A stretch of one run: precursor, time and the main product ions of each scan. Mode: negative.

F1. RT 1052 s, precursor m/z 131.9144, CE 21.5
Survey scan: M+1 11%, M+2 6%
- 115.919;1000
- 100.932;61
- 99.924;65

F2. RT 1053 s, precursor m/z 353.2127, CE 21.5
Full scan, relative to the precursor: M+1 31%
- 353.212;1000
- 281.632;23
- 245.845;23
- 95.645;20
- 70.406;92
- 70.402;69
- 64.549;20
- 60.418;22

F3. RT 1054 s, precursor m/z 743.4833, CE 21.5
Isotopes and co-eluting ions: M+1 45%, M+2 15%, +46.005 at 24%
- 743.481;37
- 477.222;68
- 163.033;1000

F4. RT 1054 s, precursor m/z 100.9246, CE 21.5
- 100.932;1000
- 100.925;279
- 100.899;7
- 99.924;273

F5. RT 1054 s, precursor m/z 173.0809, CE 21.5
- 173.081;1000
- 129.878;80
- 129.091;76
- 116.927;134
- 115.919;123
- 111.080;523
- 99.924;173
- 59.012;110
- 52.984;34

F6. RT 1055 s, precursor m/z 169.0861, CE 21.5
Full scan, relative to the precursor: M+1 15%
- 169.087;540
- 161.138;95
- 125.096;1000
- 125.059;123
- 97.064;104
- 71.049;80
- 70.027;153
- 70.023;627

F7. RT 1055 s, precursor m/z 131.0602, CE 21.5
- 131.060;1000
- 113.925;723
- 99.924;262
- 98.938;54
- 87.044;162
- 85.064;65

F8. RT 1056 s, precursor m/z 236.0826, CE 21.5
- 236.083;169
- 204.939;104
- 203.941;83
- 190.927;142
- 181.153;69
- 178.040;1000
- 176.024;624
- 174.008;253
- 103.919;230
- 91.930;172

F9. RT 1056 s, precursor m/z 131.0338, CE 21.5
- 131.034;91
- 113.925;949
- 103.881;30
- 99.924;310
- 98.938;63
- 87.044;211
- 85.065;70
- 68.914;1000

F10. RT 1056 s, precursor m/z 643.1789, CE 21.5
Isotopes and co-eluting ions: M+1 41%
- 625.468;31
- 400.832;32
- 345.910;30
- 281.126;31
- 158.974;1000
- 115.919;395
- 100.932;142

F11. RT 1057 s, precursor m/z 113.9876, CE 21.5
- 113.988;208
- 97.930;410
- 69.998;1000
- 68.994;994
- 59.049;61
- 57.033;40

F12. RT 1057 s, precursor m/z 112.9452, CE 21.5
- 68.994;1000

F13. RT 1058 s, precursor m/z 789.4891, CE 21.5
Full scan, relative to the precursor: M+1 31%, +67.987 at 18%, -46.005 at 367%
- 743.485;279
- 743.361;127
- 670.375;120
- 621.799;138
- 541.739;111
- 477.221;165
- 412.204;105
- 265.038;118
- 219.019;231
- 163.032;1000
- 120.887;91
- 91.108;91

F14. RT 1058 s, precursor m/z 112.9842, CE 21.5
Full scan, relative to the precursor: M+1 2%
- 112.984;94
- 68.994;1000

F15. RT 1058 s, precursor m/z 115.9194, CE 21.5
- 115.919;1000
- 99.924;116
- 71.006;15

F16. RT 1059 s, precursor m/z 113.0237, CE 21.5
- 68.994;1000

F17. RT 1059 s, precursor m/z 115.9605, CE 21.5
- 99.924;1000
- 69.565;112

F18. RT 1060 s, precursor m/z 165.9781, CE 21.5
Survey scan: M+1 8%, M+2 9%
- 165.978;1000
- 134.006;12
- 57.974;6

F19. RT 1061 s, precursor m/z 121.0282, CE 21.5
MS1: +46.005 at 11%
- 121.028;1000
- 70.941;193
- 59.945;30

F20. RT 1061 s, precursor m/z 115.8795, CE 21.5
- 99.924;1000
- 70.590;122

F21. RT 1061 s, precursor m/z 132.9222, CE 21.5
- 132.922;212
- 116.920;34
- 115.919;1000
- 100.932;105

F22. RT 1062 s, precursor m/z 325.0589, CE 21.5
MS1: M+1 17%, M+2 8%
- 325.059;1000
- 163.033;152
- 162.025;306
- 161.017;13

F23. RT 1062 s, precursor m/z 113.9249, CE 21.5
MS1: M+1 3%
- 113.925;1000
- 97.930;126
- 71.044;15
- 71.039;21
- 69.998;285
- 68.994;303
- 59.049;11

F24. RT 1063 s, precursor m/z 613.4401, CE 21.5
- 613.441;1000
- 595.429;88
- 585.447;119
- 346.390;25
- 273.069;20
- 245.075;280
- 205.895;24
- 163.032;499
- 162.025;51
- 54.913;20

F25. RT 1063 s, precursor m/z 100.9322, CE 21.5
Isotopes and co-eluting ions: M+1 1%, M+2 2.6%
- 100.932;1000
- 69.966;28
- 69.962;8

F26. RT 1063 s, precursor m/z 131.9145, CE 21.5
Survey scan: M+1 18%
- 115.919;1000
- 100.932;72
- 99.924;68

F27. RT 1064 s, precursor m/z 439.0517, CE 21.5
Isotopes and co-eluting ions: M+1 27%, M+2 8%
- 435.114;49
- 325.059;1000
- 250.133;51
- 236.207;38
- 212.202;38
- 136.091;35
- 115.061;38
- 112.984;805
- 72.900;38
- 71.007;42

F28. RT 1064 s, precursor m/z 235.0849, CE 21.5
- 202.939;414
- 201.962;186
- 198.789;162
- 194.025;159
- 177.000;156
- 173.010;242
- 146.959;710
- 145.015;1000
- 128.985;391
- 116.948;200
- 106.927;235
- 102.932;148
- 90.932;454
- 57.004;150

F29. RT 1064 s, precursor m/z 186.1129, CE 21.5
- 186.113;1000
- 158.892;299
- 142.897;156
- 125.096;579
- 115.919;42
- 111.105;27
- 99.924;32

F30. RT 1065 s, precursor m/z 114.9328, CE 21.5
- 114.933;1000
- 99.924;661
- 97.930;133
- 68.994;124

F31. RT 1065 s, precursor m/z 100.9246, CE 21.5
- 100.966;6
- 100.932;1000
- 100.925;280
- 100.902;5
- 99.924;317

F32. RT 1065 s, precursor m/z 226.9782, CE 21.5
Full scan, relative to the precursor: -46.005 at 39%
- 197.857;38
- 112.984;1000
- 68.994;65
- 58.037;28

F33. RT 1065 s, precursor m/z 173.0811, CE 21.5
- 173.081;1000
- 156.894;38
- 129.878;70
- 129.091;51
- 127.112;55
- 116.928;189
- 115.919;100
- 114.863;38
- 111.080;452
- 99.924;178
- 71.098;79
- 71.094;116
- 59.012;105

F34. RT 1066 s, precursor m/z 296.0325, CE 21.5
- 296.032;1000
- 257.214;42
- 217.831;34
- 205.217;36
- 201.946;36
- 119.078;33
- 79.082;35

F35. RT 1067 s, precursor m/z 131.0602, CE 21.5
- 131.060;1000
- 115.865;26
- 113.925;685
- 99.924;186
- 93.873;21
- 87.044;131
- 85.064;47

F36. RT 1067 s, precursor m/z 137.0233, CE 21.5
- 137.023;858
- 108.020;114
- 107.045;62
- 93.033;1000

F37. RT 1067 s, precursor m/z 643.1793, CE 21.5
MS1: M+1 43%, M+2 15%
- 587.335;40
- 463.843;39
- 249.734;35
- 225.178;35
- 158.974;1000
- 145.859;32
- 115.919;502
- 100.932;208

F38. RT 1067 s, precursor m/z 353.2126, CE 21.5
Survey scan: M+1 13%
- 353.213;1000
- 122.013;22
- 100.127;20
- 58.044;25

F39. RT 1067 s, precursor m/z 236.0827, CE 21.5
- 236.083;255
- 204.941;122
- 194.036;82
- 178.040;1000
- 176.024;675
- 174.009;276
- 145.931;142
- 108.007;67
- 107.925;125
- 103.930;72
- 103.919;315
- 91.930;175

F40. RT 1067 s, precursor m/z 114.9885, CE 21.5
- 114.988;22
- 99.924;1000
- 97.930;112
- 68.994;138

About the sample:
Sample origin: Solanum lycopersicum
Acquired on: Thermo Q Exactive Plus Orbitrap
Preparation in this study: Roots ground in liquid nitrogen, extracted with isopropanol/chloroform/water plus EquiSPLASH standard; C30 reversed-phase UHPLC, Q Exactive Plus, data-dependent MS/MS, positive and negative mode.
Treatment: control (no waterlogging)
Method: C30 reversed phase, negative mode
Strain: Moneymaker
Material: roots
Extract: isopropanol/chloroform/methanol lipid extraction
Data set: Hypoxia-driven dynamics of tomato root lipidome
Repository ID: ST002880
